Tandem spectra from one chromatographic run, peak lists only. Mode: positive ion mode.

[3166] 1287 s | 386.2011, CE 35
mz,intensity
177.9547,10
209.0275,18
254.1531,8
257.9201,11
258.8136,54
295.0350,100
339.9828,34
341.1451,8
342.1012,10
345.1082,27

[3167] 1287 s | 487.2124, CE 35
mz,intensity
147.1452,19
278.0929,17
279.0785,20
294.6859,12
329.9825,9
343.1768,11
401.0192,10
422.0708,11
441.0592,100
468.7228,10

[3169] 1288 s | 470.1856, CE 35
mz,intensity
262.0330,4
276.1230,8
294.9060,2
322.1121,4
335.8898,4
338.1395,7
340.6620,3
360.0861,4
378.1700,17
424.0525,100

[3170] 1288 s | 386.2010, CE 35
mz,intensity
115.0395,18
117.9469,19
254.2253,17
258.7784,63
282.1662,18
294.9171,100
340.9640,15
342.0888,16
344.9926,36
364.9947,14

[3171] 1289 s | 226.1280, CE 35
mz,intensity
162.8304,11
180.1026,3
208.7868,100

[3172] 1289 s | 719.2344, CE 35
mz,intensity
259.3215,13
373.4055,20
460.5497,100
503.3491,24
506.3311,51
551.1591,15
556.3813,87
589.9119,57

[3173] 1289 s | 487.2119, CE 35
mz,intensity
147.1347,69
293.9301,39
382.4611,30
383.3933,22
421.0203,29
440.3068,10
441.0461,100
443.9844,10
450.9374,10
469.2685,28

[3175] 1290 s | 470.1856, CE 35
mz,intensity
261.8738,5
276.0817,9
294.9183,4
322.0399,3
335.8622,5
337.1697,4
337.9727,7
360.1177,6
378.1188,17
424.0397,100

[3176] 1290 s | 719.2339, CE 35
mz,intensity
263.0563,52
379.0887,43
439.1904,88
519.1892,52
546.7406,68
589.8485,100
701.1960,87

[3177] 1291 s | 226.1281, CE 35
mz,intensity
162.9481,11
180.1335,4
208.7870,100

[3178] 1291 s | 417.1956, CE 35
mz,intensity
208.9376,13
284.9629,11
287.9812,16
302.2157,12
327.1403,16
329.1419,19
352.0993,16
394.1388,17
399.0671,100
401.3372,20

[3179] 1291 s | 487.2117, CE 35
mz,intensity
146.0041,27
147.1033,100
279.0680,35
370.3480,28
382.8227,37
422.2792,56
425.4846,23
440.8415,42
442.1735,23
456.8396,25

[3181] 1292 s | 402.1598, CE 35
mz,intensity
144.9906,1
163.0522,4
208.9566,4
225.9787,2
303.0329,2
320.2057,9
320.9352,46
338.8168,100
356.2227,1
384.7495,5

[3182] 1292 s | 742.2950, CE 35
mz,intensity
387.4756,50
399.9618,34
698.6131,100

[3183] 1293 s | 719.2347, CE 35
mz,intensity
330.9000,26
375.1420,20
478.9017,19
519.3448,31
527.0132,58
543.1724,100
587.4609,58
612.9328,23

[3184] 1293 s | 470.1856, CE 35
mz,intensity
262.9874,1
276.1620,2
277.0663,5
323.0703,18
335.1210,3
379.0904,11
388.8698,2
406.1357,2
407.1322,4
425.0763,100

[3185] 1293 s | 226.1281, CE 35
mz,intensity
162.9329,12
180.0278,2
208.7877,100

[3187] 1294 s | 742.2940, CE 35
mz,intensity
695.6640,100

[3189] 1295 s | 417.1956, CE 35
mz,intensity
296.2683,9
301.0182,10
313.8730,11
315.1228,38
326.9846,13
352.3741,24
371.1429,15
393.4663,23
399.1861,100
400.1878,13

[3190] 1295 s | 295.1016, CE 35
mz,intensity
114.9209,39
133.0092,30
190.0226,41
205.1308,75
228.2031,96
248.9652,22
250.1669,32
258.9655,41
271.2924,100
277.0667,29

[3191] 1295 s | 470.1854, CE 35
mz,intensity
263.0026,3
277.1163,7
323.1163,15
335.0586,5
378.2865,4
379.1028,11
405.9204,4
407.1397,4
424.2554,31
425.1168,100

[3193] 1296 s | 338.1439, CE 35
mz,intensity
129.9302,100
162.8083,3
208.8615,7
291.8662,54

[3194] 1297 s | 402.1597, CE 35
mz,intensity
162.8826,6
208.8248,4
302.9610,4
320.0216,7
320.8998,62
338.2646,20
338.9398,100
356.2313,3
384.3298,5
385.0531,3

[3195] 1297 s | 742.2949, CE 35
mz,intensity
265.0534,100
499.1315,60
539.4450,71

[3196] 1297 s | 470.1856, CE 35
mz,intensity
262.9866,4
277.0772,9
289.0750,3
323.0304,14
366.9742,3
379.2046,15
406.2744,3
407.2340,4
424.1862,20
425.1033,100

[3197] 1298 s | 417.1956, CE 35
mz,intensity
186.9590,7
299.2995,7
314.9692,30
327.1045,15
328.9693,8
352.9681,23
354.3350,11
371.0543,22
393.7401,17
399.2573,100

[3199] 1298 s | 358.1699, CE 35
mz,intensity
114.9812,6
150.0669,3
162.9627,3
208.8678,14
258.1383,9
258.9366,30
294.1320,12
294.9229,100
339.7675,8
340.8450,47

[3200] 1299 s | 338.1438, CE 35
mz,intensity
129.9931,100
162.9629,2
208.8895,6
291.3330,5
291.9462,46
320.2101,1

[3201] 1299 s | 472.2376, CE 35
mz,intensity
264.1094,44
277.0163,9
294.9366,6
302.0713,11
322.9232,9
339.9568,8
368.0414,100
395.1192,20
425.0803,48
426.1771,44

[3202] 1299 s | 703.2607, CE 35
mz,intensity
363.1711,100
366.8821,48
477.2316,37
495.3508,31
537.5607,11
541.1830,11
573.2612,13
573.9202,64
642.0599,16
657.1893,12

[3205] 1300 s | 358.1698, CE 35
mz,intensity
114.9801,6
150.0292,2
178.7891,3
208.9270,12
225.9760,2
257.8867,5
258.8952,29
294.8707,100
339.8484,9
340.7684,37

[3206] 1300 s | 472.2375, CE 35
mz,intensity
264.0150,47
276.9701,16
294.7340,12
302.0109,11
323.0916,21
368.0402,100
379.0622,16
395.1835,19
425.1277,95
426.1370,79

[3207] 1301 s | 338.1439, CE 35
mz,intensity
130.0100,100
162.8206,4
208.7606,7
291.8711,57
319.9428,1
320.9897,1

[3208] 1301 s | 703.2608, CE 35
mz,intensity
361.9545,35
363.1635,38
452.8199,34
465.8959,37
494.9020,100
502.3894,27
554.0388,9
657.4595,35
670.2216,20
671.2221,12

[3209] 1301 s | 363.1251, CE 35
mz,intensity
229.0883,26
231.1058,100
245.2033,15
273.2360,49
275.0737,31
315.2119,18
316.1442,44
317.1620,50
333.2194,43
344.9366,63

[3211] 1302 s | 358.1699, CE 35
mz,intensity
114.9655,10
162.9114,4
178.9095,4
208.8379,15
226.0868,3
258.2264,10
258.9527,36
295.0238,100
340.1464,15
340.8155,46

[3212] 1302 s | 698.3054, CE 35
mz,intensity
221.0238,54
281.0085,93
316.1438,40
486.3847,47
564.1641,100
654.0809,68

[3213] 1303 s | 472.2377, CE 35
mz,intensity
264.2557,42
294.9742,18
302.1163,6
324.1324,7
339.9149,9
344.6958,7
367.9188,100
395.1363,20
425.0626,26
426.1909,40

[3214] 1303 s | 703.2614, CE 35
mz,intensity
363.0944,53
432.9011,11
533.0899,100
535.0828,14
632.1500,23
639.5590,12

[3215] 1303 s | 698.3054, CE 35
mz,intensity
282.9375,4
360.1815,60
439.0831,3
464.0867,3
500.1299,10
530.0814,100
595.0956,9
596.8102,2
655.0707,13
682.5330,5

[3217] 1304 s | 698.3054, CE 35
mz,intensity
595.2315,53
655.3609,61
679.9966,100

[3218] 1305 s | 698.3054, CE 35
mz,intensity
314.7638,19
411.4757,21
553.3257,100
567.2772,22
605.1198,23
653.2824,19
654.1766,23
680.6301,29
681.5886,51

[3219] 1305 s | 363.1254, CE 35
mz,intensity
231.0228,100
273.0365,55
275.2137,58
300.2612,12
315.1691,40
317.0911,58
320.2123,12
333.2485,48
344.1696,65
345.1446,40

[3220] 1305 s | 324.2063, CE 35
mz,intensity
212.1235,3
268.1755,100

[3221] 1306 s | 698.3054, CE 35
mz,intensity
360.2313,93
368.3324,3
411.1991,3
432.4440,6
491.2897,4
525.2281,2
530.1534,100
538.1645,1
611.5340,1

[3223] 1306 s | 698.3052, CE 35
mz,intensity
291.9943,51
475.4266,54
624.5049,47
636.5365,100
679.0812,54
680.4006,84

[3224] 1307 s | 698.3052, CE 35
mz,intensity
413.2768,15
433.2219,85
460.8690,22
552.2498,100
652.1734,26
653.7759,46
654.7960,61
681.6409,20

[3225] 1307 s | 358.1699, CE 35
mz,intensity
208.9270,20
209.8610,10
259.2711,57
260.1203,12
287.2530,6
294.2953,56
295.1560,83
296.0311,100
340.7546,78
341.7565,89

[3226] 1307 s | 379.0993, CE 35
mz,intensity
232.2898,12
246.9977,100
265.0738,11
276.9939,16
305.2000,28
321.1550,11
344.2052,9
360.3024,12
361.1479,90
362.0050,14

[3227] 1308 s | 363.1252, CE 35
mz,intensity
228.9386,19
231.1523,80
273.1202,58
274.9860,55
281.1186,12
315.2335,49
317.0825,29
320.3570,16
333.0780,100
344.6690,33

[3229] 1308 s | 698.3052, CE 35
mz,intensity
295.0193,12
483.5745,71
498.9112,100
525.2941,31
601.4520,33

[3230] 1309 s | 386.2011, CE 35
mz,intensity
114.9448,21
178.1918,25
241.0193,5
254.1553,8
264.0698,7
281.9531,6
294.8657,100
324.2798,8
366.1217,14
368.1381,13

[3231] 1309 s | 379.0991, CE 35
mz,intensity
194.8330,10
247.0269,100
249.7680,15
284.7859,16
305.3613,31
317.2261,10
320.9576,12
343.2954,10
360.1974,21
361.0368,31

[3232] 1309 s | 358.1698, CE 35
mz,intensity
114.9031,10
209.8292,10
225.9807,8
258.8109,34
259.7589,26
294.1697,24
294.9872,100
296.0075,99
312.9286,14
341.7817,82

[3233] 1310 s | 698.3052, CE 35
mz,intensity
271.2051,3
360.2424,69
379.1873,1
386.4446,5
530.0056,100
530.6862,2
568.5010,2
602.3730,2
653.9178,9

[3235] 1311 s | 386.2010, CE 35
mz,intensity
208.8268,11
259.1094,34
281.2496,35
295.0496,100
323.2861,12
344.8993,14
366.1706,34
367.3626,12
368.1396,22
376.8625,11

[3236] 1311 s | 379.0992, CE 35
mz,intensity
160.1914,9
233.1913,7
247.0556,100
273.9856,9
305.1506,9
318.9501,8
331.0939,11
360.3005,28
361.2097,51
362.2382,12

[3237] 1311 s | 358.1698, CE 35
mz,intensity
208.8424,9
209.9404,5
258.7915,25
259.8069,35
294.3243,19
295.0259,78
296.0445,100
313.0768,13
341.1215,15
341.8037,52

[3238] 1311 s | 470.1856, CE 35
mz,intensity
219.2568,9
251.0745,8
258.9090,8
262.0848,12
276.1220,16
337.6501,14
338.3122,12
360.1166,7
378.1101,18
424.0385,100

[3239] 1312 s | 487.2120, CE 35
mz,intensity
147.1491,100
358.4446,10
359.0768,13
397.1751,17
398.2849,11
415.8825,13
420.7004,37
441.2225,49
458.9623,9
468.3323,17

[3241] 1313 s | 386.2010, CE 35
mz,intensity
114.9469,23
177.9755,28
208.9186,15
294.3237,20
295.0694,100
304.1067,11
319.1781,13
353.6703,9
366.1888,24
368.2864,13

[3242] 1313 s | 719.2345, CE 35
mz,intensity
275.1586,18
395.2104,37
527.2620,76
536.1804,69
548.8323,100
553.0668,23
617.2720,35
700.9050,34

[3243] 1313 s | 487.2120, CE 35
mz,intensity
146.1729,30
147.0807,100
260.1698,4
365.2827,11
369.3344,6
377.1094,9
397.3870,10
409.1710,4
440.9105,6
459.8645,5

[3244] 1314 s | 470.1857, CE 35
mz,intensity
251.2532,10
261.8982,18
295.1104,10
337.0056,12
338.0766,56
360.2307,10
365.8817,11
378.2039,27
424.2028,100
452.2962,22

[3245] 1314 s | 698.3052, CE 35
mz,intensity
294.2405,9
337.1467,2
360.1497,73
379.2825,3
420.5098,2
499.9101,4
530.1602,100
576.3079,2
640.3090,6
682.1680,3

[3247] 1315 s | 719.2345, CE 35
mz,intensity
379.3373,31
395.4237,20
396.2129,31
431.4836,42
583.0563,49
587.2944,72
658.2881,100

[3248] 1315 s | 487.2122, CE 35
mz,intensity
146.9226,100
208.0357,7
276.6962,8
325.1908,7
397.0349,7
441.0944,12
451.2304,9
463.5545,22
468.2342,5
470.7812,8

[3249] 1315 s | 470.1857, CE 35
mz,intensity
219.1386,13
262.1426,11
276.0045,10
337.8211,26
378.2327,10
380.3327,7
406.2260,7
424.1006,100
451.1793,18
452.4196,8

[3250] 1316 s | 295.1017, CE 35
mz,intensity
96.9225,36
114.9263,68
132.8756,31
144.9871,41
205.1559,28
228.2397,29
241.0763,41
258.9554,100
271.3353,30
276.9258,79

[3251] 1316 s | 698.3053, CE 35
mz,intensity
360.2409,43
379.3085,2
491.9114,3
523.2999,4
530.2506,100

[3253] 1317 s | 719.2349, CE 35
mz,intensity
247.0848,9
360.0093,8
361.2459,13
365.0630,20
366.1000,6
500.6967,37
557.0891,27
595.5563,100
692.8254,12
701.4371,24

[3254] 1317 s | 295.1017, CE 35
mz,intensity
96.9886,37
115.0200,100
132.8366,58
145.0619,50
205.0553,36
228.2117,32
241.0420,57
249.1139,22
259.1265,85
277.0301,87

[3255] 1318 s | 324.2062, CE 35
mz,intensity
212.1334,3
268.1857,100

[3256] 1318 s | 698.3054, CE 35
mz,intensity
332.3606,1
360.2932,38
500.1657,1
530.2135,100
535.4160,1
553.0988,2
571.4276,2
575.6382,7
636.7414,2
655.9728,3

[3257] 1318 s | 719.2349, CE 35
mz,intensity
380.4994,21
382.2720,100
597.8250,21
622.0419,19

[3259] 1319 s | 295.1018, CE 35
mz,intensity
96.9566,35
114.9822,100
132.9484,47
145.0421,46
205.0646,26
228.2600,38
241.0697,43
259.0373,91
271.2022,30
277.1846,64

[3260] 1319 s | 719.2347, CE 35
mz,intensity
483.6602,56
540.3013,27
566.9780,80
573.2307,100

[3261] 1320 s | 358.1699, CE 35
mz,intensity
271.1071,28
294.2676,100
295.9312,40
297.0187,41
316.3663,14
324.1491,14
325.0137,52
337.2331,21
341.8990,36
342.9071,57

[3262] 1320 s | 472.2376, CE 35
mz,intensity
178.8008,21
241.0311,22
263.9115,100
295.1259,25
325.2855,27
336.7525,21
369.2211,73
395.2679,75
426.9695,42
456.0147,31

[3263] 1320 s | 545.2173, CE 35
mz,intensity
301.1580,67
397.1577,84
399.4525,48
425.0899,53
455.1675,97
466.9210,95
488.7896,54
499.3922,57
507.2698,100
527.1777,97

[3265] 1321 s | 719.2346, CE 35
mz,intensity
676.2346,94
702.8443,100

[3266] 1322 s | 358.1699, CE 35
mz,intensity
250.2490,10
260.0892,14
271.1462,34
294.2509,100
295.3017,17
296.0266,28
296.8915,30
324.9028,26
341.8293,30
342.8318,39

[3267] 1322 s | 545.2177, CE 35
mz,intensity
272.9319,31
337.1750,40
349.3062,24
365.1743,49
375.2692,23
383.0527,93
413.2399,100
425.1240,31
487.0997,22
527.4343,38

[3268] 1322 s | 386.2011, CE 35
mz,intensity
115.9299,6
202.1202,6
259.0536,23
296.1309,8
339.2806,9
341.0424,20
345.3687,18
346.0214,100
367.0681,6
368.9961,32

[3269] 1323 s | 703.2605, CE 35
mz,intensity
217.0459,9
319.0377,13
364.9155,100
400.6935,11
430.8378,20
441.0070,28
496.5470,18
497.2090,100
573.1592,14
655.5128,11

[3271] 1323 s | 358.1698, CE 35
mz,intensity
114.9946,7
149.9847,3
178.8505,4
208.9411,13
258.0266,3
258.8610,37
294.3035,15
294.9504,100
339.4102,3
340.7172,46

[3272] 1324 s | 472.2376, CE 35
mz,intensity
173.9804,17
258.8864,20
264.1960,100
294.8678,32
302.0986,10
368.1241,80
369.0295,10
395.2475,22
425.0861,16
426.1534,29

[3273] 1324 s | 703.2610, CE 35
mz,intensity
345.1867,24
363.3083,100
449.4875,8
460.5219,6
498.2644,8
501.9908,18
531.9080,16
569.9796,11
658.9047,17
684.1522,14

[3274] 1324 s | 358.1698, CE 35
mz,intensity
259.2971,21
271.1667,45
294.1404,100
294.7857,39
295.9238,69
297.0456,34
324.9587,49
337.2708,20
341.8679,53
342.9230,57

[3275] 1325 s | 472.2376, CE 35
mz,intensity
263.9949,86
265.2169,38
294.8539,35
367.9162,32
368.6823,100
369.3862,19
397.0963,28
426.1904,16
427.0610,24
455.1205,18

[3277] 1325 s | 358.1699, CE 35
mz,intensity
114.8946,9
179.0865,2
226.0420,2
240.9805,3
257.9981,6
258.7614,37
294.1153,11
294.8980,100
339.8083,5
340.7084,45

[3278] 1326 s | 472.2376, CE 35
mz,intensity
174.1666,24
259.0237,16
264.0630,100
277.3214,5
294.8939,14
339.6792,23
368.2184,50
395.1997,17
425.2184,7
426.1743,17

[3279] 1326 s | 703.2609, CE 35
mz,intensity
293.1681,100
363.1658,59
531.2672,85
532.6873,76

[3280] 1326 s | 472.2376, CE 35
mz,intensity
264.0935,100
265.1711,32
289.7161,16
294.9599,16
296.1592,17
340.3263,18
395.0139,16
427.1531,16
455.0765,21
463.9947,20

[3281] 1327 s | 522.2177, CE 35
mz,intensity
164.9096,15
182.0494,100
215.9430,3
286.2440,2
314.0995,4
352.1406,14
360.2402,2
363.1765,6
389.9749,2
503.9781,3

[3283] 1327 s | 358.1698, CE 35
mz,intensity
114.9665,8
149.9344,3
178.8396,3
208.9091,14
226.1322,4
294.2286,16
294.9536,100
339.2223,3
340.1688,13
340.8194,41

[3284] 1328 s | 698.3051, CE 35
mz,intensity
424.1857,58
489.9890,97
548.2633,100

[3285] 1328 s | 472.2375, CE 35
mz,intensity
174.1689,11
258.8825,25
264.2832,100
295.1039,31
302.2467,7
368.0956,45
395.1881,9
425.1733,13
426.2916,23
454.3650,7

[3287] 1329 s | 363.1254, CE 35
mz,intensity
229.1419,56
231.1046,96
273.1302,39
275.1910,42
280.8564,29
295.9185,48
315.0797,52
317.0659,35
333.1739,100
344.9286,73

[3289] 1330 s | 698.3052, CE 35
mz,intensity
337.3038,44
475.0029,93
599.9362,20
617.4324,41
652.4202,30
680.5858,100

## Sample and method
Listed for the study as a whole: Petroselinum crispum, blank sample
Instrument: LTQ-FT (Thermo Fisher Scientific)
This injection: tissue: root; cultivar: Paramount; organism: Petroselinum crispum; treatment: cultivation shelf grown
Title: LC-MS analysis of parsley
